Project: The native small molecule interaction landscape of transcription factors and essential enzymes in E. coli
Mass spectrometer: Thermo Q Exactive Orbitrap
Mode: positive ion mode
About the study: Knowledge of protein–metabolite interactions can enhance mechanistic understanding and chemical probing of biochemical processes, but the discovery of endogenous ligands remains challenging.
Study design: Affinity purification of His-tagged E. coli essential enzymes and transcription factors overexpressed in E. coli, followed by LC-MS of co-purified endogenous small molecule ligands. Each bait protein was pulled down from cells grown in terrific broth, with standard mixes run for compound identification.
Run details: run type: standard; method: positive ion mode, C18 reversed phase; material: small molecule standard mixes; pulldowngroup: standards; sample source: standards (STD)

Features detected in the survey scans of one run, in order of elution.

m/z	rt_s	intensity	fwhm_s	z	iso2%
248.901	55	6.3e5	132	-	-
208.883	64	5.7e5	132	-	-
302.905	65	5.7e5	114	-	-
224.927	67	2.9e6	75	-	-
352.847	67	9.4e5	99	1	17
189.001	67	6.1e5	86	-	-
203.016	67	6.0e5	131	-	-
340.897	67	5.6e5	53	1	-
267.896	67	4.0e5	97	-	-
222.961	67	3.6e5	56	-	-
368.892	68	6.1e5	38	1	-
397.845	68	4.2e5	59	-	-
252.922	72	4.9e5	71	-	-
305.973	73	5.5e5	10	1	-
276.012	73	5.3e5	10	1	-
319.953	73	3.5e5	10	-	-
287.963	73	3.1e5	11	1	-
301.942	74	7.7e5	11	1	4
273.947	74	3.3e5	11	-	-
349.086	77	5.5e6	7	1	4
366.112	77	3.3e6	7	1	4
321.091	77	5.2e5	7	1	-
208.043	77	5.0e5	7	1	-
250.964	80	1.0e6	9	1	-
368.900	80	9.7e5	9	1	10
428.905	80	7.3e5	8	1	14
354.929	80	5.2e5	6	1	18
239.013	80	4.8e5	9	1	-
338.938	80	4.1e5	9	1	-
296.991	80	3.9e5	6	-	-
225.034	80	3.7e5	8	1	-
282.974	80	3.7e5	7	-	-
253.029	80	3.5e5	7	1	-
322.920	81	5.2e6	6	1	8
222.996	81	4.6e6	6	1	9
340.931	81	7.8e5	6	-	-
422.845	81	7.8e5	7	1	9
310.970	81	6.3e5	6	-	-
208.953	81	6.3e5	7	1	-
258.990	81	5.8e5	7	1	-
372.894	81	4.3e5	7	1	-
506.906	81	4.2e5	5	-	-
236.948	81	3.3e5	9	-	-
247.040	81	3.3e5	7	-	-
320.925	81	3.1e5	6	-	-
277.978	92	3.7e5	6	-	-
182.064	96	3.3e5	5	-	-
218.995	98	2.4e6	5	1	4
246.990	98	2.2e6	5	1	-
233.011	98	1.8e6	5	1	4
217.029	98	9.2e5	5	1	-
318.920	98	8.5e5	5	1	5
278.999	98	6.9e5	5	1	-
347.043	98	5.9e5	5	-	-
306.969	98	3.5e5	5	-	-
207.045	98	3.4e5	5	-	-
203.023	98	3.2e5	5	-	-
233.154	99	3.2e5	12	1	-
181.072	110	1.2e7	5	1	-
280.997	110	1.8e6	5	1	-
299.008	110	1.5e6	5	1	-
426.927	110	1.3e6	5	1	-
423.059	110	9.9e5	4	-	-
203.054	110	5.8e5	5	-	-
237.007	110	5.6e5	5	-	-
425.057	110	4.7e5	4	-	-
386.982	110	3.8e5	5	-	-
415.056	110	3.7e5	3	-	-
321.008	110	3.6e5	5	-	-
253.002	110	3.2e5	5	-	-
291.990	113	5.3e6	5	1	1
192.066	113	1.9e6	5	1	-
391.915	113	6.1e5	5	1	-
217.990	113	4.9e5	5	-	-
409.926	113	4.3e5	5	1	-
284.071	113	4.0e5	5	-	-
289.995	113	3.3e5	5	-	-
379.915	122	7.6e5	5	1	-
180.066	122	5.2e5	5	-	-
279.991	123	4.8e6	5	1	2
397.926	123	8.1e5	5	1	7
254.061	123	6.0e5	5	1	-
277.995	123	3.1e5	5	-	-
282.884	128	2.7e6	129	-	-
401.171	130	6.8e6	6	1	3
433.197	130	3.4e5	19	1	-
260.022	131	6.6e6	5	1	1
242.011	131	1.2e6	4	1	-
240.980	131	1.2e6	5	1	-
274.037	131	7.8e5	4	1	-
222.969	131	6.9e5	5	-	-
258.026	131	4.1e5	4	-	-
232.027	131	3.8e5	4	-	-
214.016	131	3.2e5	4	-	-
459.177	133	1.6e6	6	1	5
222.095	133	4.2e5	25	1	-
291.086	139	4.8e6	4	1	2
391.011	139	3.9e6	4	1	6
345.006	139	2.2e6	5	1	-
490.936	139	4.0e5	5	1	-
361.050	139	3.8e5	5	1	-
375.039	139	3.5e5	5	1	-
178.964	139	3.5e5	180	-	-
333.055	139	3.2e5	4	-	-
415.187	142	2.9e6	5	1	3
272.855	144	3.6e5	146	-	-
280.888	147	3.5e5	130	-	-
401.171	148	4.8e7	6	1	3
383.160	148	2.0e6	5	1	2
178.086	148	1.0e6	5	2	-
296.899	149	4.6e5	89	1	-
459.176	150	1.4e7	5	1	4
302.027	154	4.4e5	8	1	47
177.091	154	3.5e5	7	1	-
240.105	155	2.1e6	10	1	5
163.075	155	1.1e6	10	1	-
590.989	157	9.7e5	5	1	9
228.078	157	5.8e5	5	-	-
491.064	158	6.3e6	5	1	7
229.086	158	5.0e6	5	1	-
445.058	158	1.9e6	5	1	4
413.121	158	5.2e5	5	1	-
475.092	158	4.6e5	5	1	-
447.123	158	4.2e5	5	1	-
489.069	158	4.2e5	4	1	-
481.035	158	3.6e5	4	1	30
467.218	160	5.7e5	13	1	6
415.187	162	2.2e7	5	1	4
401.171	162	4.1e6	6	1	3
397.176	162	6.5e5	5	1	-
185.094	162	4.1e5	5	2	-
266.121	162	3.4e5	5	1	-
207.065	165	6.5e6	4	1	-
306.990	165	1.7e6	4	1	-
225.076	165	1.4e6	4	1	-
325.001	165	1.3e6	5	1	-
442.936	165	9.3e5	4	1	-
329.032	165	7.1e5	5	1	-
424.926	165	5.1e5	5	1	-
317.082	165	3.6e5	4	-	-
327.039	165	3.4e5	4	-	-
175.039	165	3.4e5	4	-	-
357.009	165	3.3e5	5	-	-
224.068	165	3.1e5	5	-	-
282.116	166	7.5e5	5	1	-
435.192	167	3.8e5	6	1	-
463.187	170	1.8e6	4	1	-
224.985	171	6.6e6	4	1	2
194.974	171	5.1e6	4	1	-
266.995	171	3.9e6	4	1	28
238.964	171	3.4e6	4	1	2
210.969	171	3.0e6	4	1	3
380.899	171	2.4e6	5	1	2
208.990	171	2.3e6	4	1	12
252.980	171	2.2e6	4	1	4
212.985	171	1.7e6	12	1	-
242.995	171	1.6e6	4	-	-
220.953	171	1.5e6	4	1	-
312.979	171	1.2e6	4	-	-
241.029	171	1.1e6	4	1	-
256.974	171	1.1e6	5	1	-
153.055	171	1.0e6	4	1	-
234.969	171	9.6e5	4	-	-
270.990	171	9.2e5	5	1	49
228.980	171	9.1e5	5	1	-
213.034	171	9.0e5	4	1	-
203.032	171	8.9e5	4	1	-
301.029	171	8.8e5	4	-	-
415.011	171	8.3e5	4	-	-
514.936	171	6.8e5	4	-	-
398.910	171	6.6e5	4	-	-
239.000	171	6.2e5	5	-	-
731.217	171	6.0e5	5	1	13
192.958	171	5.0e5	4	-	-
227.013	171	4.6e5	4	-	-
373.001	171	4.6e5	4	-	-
330.990	171	4.5e5	4	-	-
255.044	171	4.3e5	4	-	-
163.039	171	4.2e5	4	-	-
265.001	171	3.9e5	5	-	-
192.979	171	3.9e5	6	-	-
222.989	171	3.8e5	5	-	-
364.927	171	3.6e5	5	1	-
223.018	171	3.6e5	4	-	-
237.007	171	3.4e5	4	-	-
183.023	171	3.3e5	4	-	-
340.954	171	3.2e5	5	-	-
441.166	171	3.2e5	5	1	-
316.112	172	8.2e5	6	1	-
505.198	178	3.8e5	5	-	-
338.139	179	1.6e6	5	1	-
313.155	179	5.4e5	6	1	-
322.108	179	3.9e5	5	1	-
369.131	179	3.7e5	5	1	-
665.117	180	1.8e6	4	1	11
303.087	180	1.0e6	4	1	-
611.198	180	7.4e5	4	1	-
449.145	180	6.2e5	4	1	-
683.128	180	3.6e5	5	1	-
227.000	181	1.5e6	27	1	3
